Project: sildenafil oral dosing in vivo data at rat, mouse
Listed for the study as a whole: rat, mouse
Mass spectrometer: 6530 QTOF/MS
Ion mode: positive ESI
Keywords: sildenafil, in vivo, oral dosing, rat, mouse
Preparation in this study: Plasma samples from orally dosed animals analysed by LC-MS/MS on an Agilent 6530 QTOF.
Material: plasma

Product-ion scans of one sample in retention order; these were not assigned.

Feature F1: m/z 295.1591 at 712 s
105.038;229
105.068;430
105.093;223
106.069;304
107.052;999
108.057;310
116.996;202
120.078;254
121.067;252
125.059;223
126.016;255
130.064;323
132.916;193
135.114;314
138.094;504
152.902;213
158.931;260
175.107;279
184.116;235
186.101;293
188.909;313
192.058;251

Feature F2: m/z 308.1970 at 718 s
101.057;92
105.066;100
108.069;169
115.073;91
116.991;132
118.916;367
118.966;87
120.979;81
123.079;87
130.921;176
130.990;150
131.878;95
133.096;232
136.928;77
137.094;94
137.110;75
141.066;83
147.075;121
150.893;79
163.107;90
196.131;999
214.096;74

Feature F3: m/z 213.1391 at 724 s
100.932;937
105.064;999
107.079;176
108.078;485
109.067;821
117.066;174
119.030;276
119.080;378
120.956;581
121.104;669
123.079;319
125.092;375
125.957;615
127.948;220
128.049;419
133.095;372
133.922;215
135.901;184
137.111;291
150.907;223
173.965;192
187.123;207

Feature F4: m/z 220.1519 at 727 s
101.057;171
102.994;320
104.061;238
105.071;999
106.062;439
107.046;739
107.072;439
110.088;158
115.056;576
116.994;274
117.066;254
118.044;187
120.077;221
121.083;405
130.075;175
130.928;155
135.037;168
140.044;205
142.073;281
145.087;203
148.074;198
162.117;313

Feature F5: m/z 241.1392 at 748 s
100.934;97
102.883;66
103.051;83
105.068;358
107.083;102
109.064;205
110.094;119
111.985;109
114.986;64
115.054;91
116.990;62
119.088;184
120.953;53
121.064;999
122.065;94
123.079;54
133.100;72
134.099;56
135.074;58
136.103;60
155.112;79
158.097;65

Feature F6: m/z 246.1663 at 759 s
100.927;363
100.975;140
105.068;999
107.082;217
107.100;156
109.062;303
111.042;187
115.067;235
119.086;579
120.084;162
123.083;272
125.095;307
125.122;139
130.062;149
130.904;266
134.073;202
136.074;160
144.049;137
147.118;184
154.900;155
161.061;190
175.058;186

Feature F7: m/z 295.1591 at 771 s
105.070;549
107.093;568
107.120;286
109.064;880
109.099;763
109.128;283
111.045;999
111.076;529
118.079;393
119.090;409
121.098;693
126.947;520
136.910;390
140.910;366
153.069;617
175.078;412
178.983;358
211.113;370
227.068;404
228.069;409
235.120;410
237.102;299

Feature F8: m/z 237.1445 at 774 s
102.997;339
103.050;625
105.033;332
105.071;612
107.083;359
111.041;259
115.053;534
116.991;244
118.060;263
119.085;329
122.073;329
123.081;716
125.005;248
129.057;331
135.071;308
136.084;468
136.889;258
142.946;292
146.084;285
148.070;272
152.066;445
164.046;999

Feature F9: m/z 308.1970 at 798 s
105.068;357
110.087;353
111.075;315
111.962;395
115.058;489
123.078;433
128.042;270
128.870;458
130.929;310
132.935;255
136.905;255
139.070;246
141.056;274
148.922;582
150.962;313
151.109;250
156.094;363
166.075;433
187.874;312
196.139;999
227.884;337
237.051;329

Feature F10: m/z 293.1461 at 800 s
100.963;542
101.067;436
105.034;430
105.076;649
106.037;600
109.097;460
110.082;441
111.083;429
123.052;495
123.081;999
127.071;377
131.080;406
133.972;878
139.077;370
150.114;443
152.904;444
160.922;386
164.904;467
194.945;710
209.095;488
247.220;350
278.077;483

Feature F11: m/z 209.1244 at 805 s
102.040;292
103.052;311
104.016;577
104.059;251
105.033;999
105.962;255
106.069;911
109.085;472
115.056;343
117.076;249
119.068;507
126.036;554
136.072;270
139.074;819
153.070;377
155.056;366
158.067;258
166.067;439
167.039;759
175.088;284
175.927;294
194.089;284

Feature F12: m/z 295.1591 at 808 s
105.067;486
109.061;999
113.064;363
113.933;458
117.084;311
117.993;309
123.009;277
125.095;447
128.954;603
130.923;493
132.896;420
136.930;695
137.131;543
140.906;309
143.076;581
147.110;368
149.962;307
151.903;432
166.950;311
172.976;357
188.899;445
235.105;352
